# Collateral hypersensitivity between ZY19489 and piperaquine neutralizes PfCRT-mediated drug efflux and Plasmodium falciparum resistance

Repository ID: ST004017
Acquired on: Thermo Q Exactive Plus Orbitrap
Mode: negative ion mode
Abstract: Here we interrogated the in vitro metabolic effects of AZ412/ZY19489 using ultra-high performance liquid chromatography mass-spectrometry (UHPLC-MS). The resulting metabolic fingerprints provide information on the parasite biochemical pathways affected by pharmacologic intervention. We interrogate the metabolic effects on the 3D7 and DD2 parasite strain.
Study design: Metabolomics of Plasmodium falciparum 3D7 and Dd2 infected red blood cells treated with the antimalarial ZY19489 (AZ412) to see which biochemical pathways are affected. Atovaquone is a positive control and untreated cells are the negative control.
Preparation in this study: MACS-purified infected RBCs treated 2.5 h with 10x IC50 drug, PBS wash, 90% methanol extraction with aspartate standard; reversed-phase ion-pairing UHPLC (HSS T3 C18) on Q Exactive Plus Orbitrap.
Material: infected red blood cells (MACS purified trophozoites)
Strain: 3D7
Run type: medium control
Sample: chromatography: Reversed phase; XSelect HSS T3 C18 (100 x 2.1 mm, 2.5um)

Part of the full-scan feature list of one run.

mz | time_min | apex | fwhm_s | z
349.143 | 19.74 | 1.5e5 | 6 | -
415.282 | 19.74 | 1.2e5 | 22 | -
360.196 | 19.74 | 1.0e5 | 7 | -
391.239 | 19.74 | 8.8e4 | 28 | -
509.360 | 19.74 | 8.4e4 | 6 | -
375.266 | 19.74 | 7.0e4 | 17 | -
390.262 | 19.74 | 7.0e4 | 3 | -
373.264 | 19.74 | 6.6e4 | 8 | -
362.283 | 19.75 | 2.7e5 | 8 | -
373.227 | 19.75 | 2.2e5 | 7 | -
306.185 | 19.75 | 1.8e5 | 11 | -
407.269 | 19.75 | 1.8e5 | 22 | -
607.507 | 19.75 | 1.7e5 | 5 | -
386.256 | 19.75 | 1.2e5 | 27 | -
321.256 | 19.75 | 9.3e4 | 14 | -
346.239 | 19.75 | 8.0e4 | 27 | -
375.224 | 19.75 | 6.8e4 | 5 | -
662.586 | 19.75 | 6.7e4 | 3 | -
542.480 | 19.75 | 6.7e4 | 2 | -
609.523 | 19.76 | 5.2e5 | 4 | 1
291.161 | 19.76 | 4.7e5 | 5 | 1
330.229 | 19.76 | 4.6e5 | 20 | 1
432.332 | 19.76 | 3.8e5 | 6 | 1
621.523 | 19.76 | 3.2e5 | 5 | 1
290.177 | 19.76 | 2.5e5 | 11 | -
304.169 | 19.76 | 2.5e5 | 6 | -
365.198 | 19.76 | 9.3e4 | 3 | -
422.295 | 19.77 | 6.6e5 | 6 | 1
408.310 | 19.77 | 4.0e5 | 6 | 1
445.321 | 19.77 | 2.1e5 | 9 | 1
431.335 | 19.77 | 1.7e5 | 6 | -
350.175 | 19.77 | 1.5e5 | 16 | -
384.266 | 19.77 | 1.3e5 | 6 | -
595.507 | 19.77 | 1.3e5 | 4 | -
411.243 | 19.77 | 1.3e5 | 9 | -
658.583 | 19.77 | 1.3e5 | 6 | -
390.230 | 19.77 | 1.2e5 | 53 | -
385.180 | 19.77 | 1.2e5 | 5 | -
306.166 | 19.77 | 7.7e4 | 4 | -
402.341 | 19.77 | 7.5e4 | 6 | -
